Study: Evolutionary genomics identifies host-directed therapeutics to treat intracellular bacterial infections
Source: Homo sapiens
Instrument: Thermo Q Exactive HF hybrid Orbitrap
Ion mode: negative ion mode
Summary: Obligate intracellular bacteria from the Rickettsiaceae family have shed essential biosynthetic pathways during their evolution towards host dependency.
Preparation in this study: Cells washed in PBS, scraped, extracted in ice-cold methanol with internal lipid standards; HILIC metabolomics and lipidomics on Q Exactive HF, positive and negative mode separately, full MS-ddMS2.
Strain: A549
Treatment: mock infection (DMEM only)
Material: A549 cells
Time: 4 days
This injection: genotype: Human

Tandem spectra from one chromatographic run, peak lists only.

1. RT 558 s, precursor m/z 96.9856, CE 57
78.959:100

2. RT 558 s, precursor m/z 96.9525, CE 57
78.959:100

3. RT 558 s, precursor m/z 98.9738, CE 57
78.959:36 80.963:100 98.974:18

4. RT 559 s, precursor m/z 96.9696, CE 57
78.959:100 96.970:12

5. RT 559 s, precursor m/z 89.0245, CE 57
56.678:5 89.024:100

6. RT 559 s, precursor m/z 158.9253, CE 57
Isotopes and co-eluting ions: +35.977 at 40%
78.959:100 158.925:70

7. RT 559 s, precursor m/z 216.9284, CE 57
78.959:100 96.970:85 198.918:12

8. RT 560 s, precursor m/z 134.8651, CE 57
96.970:1 103.070:1 134.865:100

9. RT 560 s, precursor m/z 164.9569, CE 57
78.959:84 96.970:100

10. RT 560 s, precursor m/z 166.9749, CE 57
78.959:100

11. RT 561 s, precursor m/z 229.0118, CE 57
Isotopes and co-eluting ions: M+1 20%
78.959:100 96.970:68 138.980:7 211.002:4 229.012:10

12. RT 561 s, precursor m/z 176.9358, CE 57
78.959:100 158.925:17 176.936:17

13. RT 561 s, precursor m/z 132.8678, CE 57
71.014:1 78.959:3 96.970:3 115.004:2 132.868:100

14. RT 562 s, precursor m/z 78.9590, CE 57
62.964:1 78.959:100

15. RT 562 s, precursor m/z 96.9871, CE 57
78.959:100

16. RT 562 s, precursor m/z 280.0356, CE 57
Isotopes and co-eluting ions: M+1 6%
78.959:82 96.970:100

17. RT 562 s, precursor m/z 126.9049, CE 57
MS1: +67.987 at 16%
51.925:1 94.044:1 116.839:1 126.905:100

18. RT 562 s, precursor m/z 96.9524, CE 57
78.959:100

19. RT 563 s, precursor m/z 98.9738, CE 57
78.959:41 80.963:100 98.974:19

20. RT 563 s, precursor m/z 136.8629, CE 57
50.528:2 51.746:2 57.627:1 60.380:1 78.703:1 85.739:1 86.819:2 93.035:4 93.584:2 101.764:2 126.956:2 132.367:1 136.863:100

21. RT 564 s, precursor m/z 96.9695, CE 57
78.959:100 96.970:12

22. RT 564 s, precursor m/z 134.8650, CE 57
71.061:1 111.867:1 134.865:100

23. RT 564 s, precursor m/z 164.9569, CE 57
78.959:88 96.970:100

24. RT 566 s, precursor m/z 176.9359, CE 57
78.959:100 158.925:15 176.936:14

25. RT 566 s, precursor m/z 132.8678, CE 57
56.081:1 71.014:1 78.959:1 96.970:1 115.004:2 132.868:100

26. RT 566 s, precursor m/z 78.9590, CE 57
62.964:1 78.959:100

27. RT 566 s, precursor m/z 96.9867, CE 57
78.959:100

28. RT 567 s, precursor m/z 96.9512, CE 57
78.959:100

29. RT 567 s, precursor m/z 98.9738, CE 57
78.959:32 80.963:100 98.974:17

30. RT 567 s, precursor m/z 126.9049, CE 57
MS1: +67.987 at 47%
122.912:1 126.905:100

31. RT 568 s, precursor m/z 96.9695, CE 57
78.959:100 96.970:10

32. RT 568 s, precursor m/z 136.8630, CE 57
55.023:1 60.513:1 68.706:1 88.180:1 90.439:1 93.034:1 125.319:1 126.780:1 136.863:100

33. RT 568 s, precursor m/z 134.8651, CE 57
116.147:1 134.865:100

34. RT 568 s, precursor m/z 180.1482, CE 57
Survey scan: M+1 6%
138.126:100 163.122:4 180.148:12

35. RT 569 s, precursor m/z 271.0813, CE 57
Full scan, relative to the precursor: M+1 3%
78.959:74 96.970:100

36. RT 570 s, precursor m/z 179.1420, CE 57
78.959:21 80.963:13 81.020:3 137.120:100 138.127:87 160.929:5 162.115:5 163.122:5 170.814:3 179.142:16

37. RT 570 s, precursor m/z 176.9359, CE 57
78.959:100 158.925:15 176.936:15

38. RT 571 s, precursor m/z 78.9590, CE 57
62.964:1 78.959:100

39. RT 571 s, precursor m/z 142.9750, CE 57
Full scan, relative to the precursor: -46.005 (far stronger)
66.227:100 123.848:94

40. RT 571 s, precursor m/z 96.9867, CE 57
78.959:100

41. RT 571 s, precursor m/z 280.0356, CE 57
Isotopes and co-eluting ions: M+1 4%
78.959:100 96.970:99

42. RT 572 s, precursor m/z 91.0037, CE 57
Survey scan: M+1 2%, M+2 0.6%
55.767:100

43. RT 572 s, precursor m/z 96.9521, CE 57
78.959:100

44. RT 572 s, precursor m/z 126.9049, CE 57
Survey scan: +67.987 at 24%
57.032:1 86.873:1 126.905:100

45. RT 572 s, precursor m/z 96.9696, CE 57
78.959:100 96.970:12

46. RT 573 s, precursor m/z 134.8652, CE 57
134.833:1 134.865:100 134.891:2

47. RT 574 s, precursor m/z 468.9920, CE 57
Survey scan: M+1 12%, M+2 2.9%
78.959:66 79.028:6 110.985:22 214.006:6 241.012:7 253.917:6 273.038:100

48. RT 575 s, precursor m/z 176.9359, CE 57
78.959:100 158.925:15 176.936:15

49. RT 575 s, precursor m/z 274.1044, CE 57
78.959:100 110.985:31 111.989:6 128.035:4 145.062:4 242.015:6

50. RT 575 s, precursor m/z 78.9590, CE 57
62.964:1 78.959:100

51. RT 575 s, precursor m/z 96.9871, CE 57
78.959:100

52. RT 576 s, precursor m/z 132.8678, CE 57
71.014:17 72.993:5 115.004:34 132.868:100

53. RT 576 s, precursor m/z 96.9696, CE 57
78.959:100 96.970:12

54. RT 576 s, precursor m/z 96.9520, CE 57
78.959:100

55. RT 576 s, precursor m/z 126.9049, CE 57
60.183:1 64.405:1 90.204:1 94.418:1 126.905:100

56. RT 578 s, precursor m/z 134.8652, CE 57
58.457:1 95.660:1 116.031:1 134.865:100

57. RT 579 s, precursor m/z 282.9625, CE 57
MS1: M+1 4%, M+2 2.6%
78.959:100 96.970:27 184.985:54 222.968:4

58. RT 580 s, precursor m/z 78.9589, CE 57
62.964:1 78.959:100

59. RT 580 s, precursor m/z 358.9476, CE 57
56.976:3 71.886:3 78.959:100 80.963:10 96.969:6 117.064:3 136.910:15 152.904:7 184.895:5 194.915:8 196.895:8 210.911:20 238.904:17 240.921:6 252.921:12 259.021:5 261.027:22 298.923:4 312.943:7 358.948:4

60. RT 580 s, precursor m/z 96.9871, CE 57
78.959:100

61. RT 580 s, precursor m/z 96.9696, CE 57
78.959:100 96.970:12

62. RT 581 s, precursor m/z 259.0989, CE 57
78.959:100 96.970:12 138.980:4 241.012:7

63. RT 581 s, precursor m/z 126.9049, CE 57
107.078:1 126.905:100
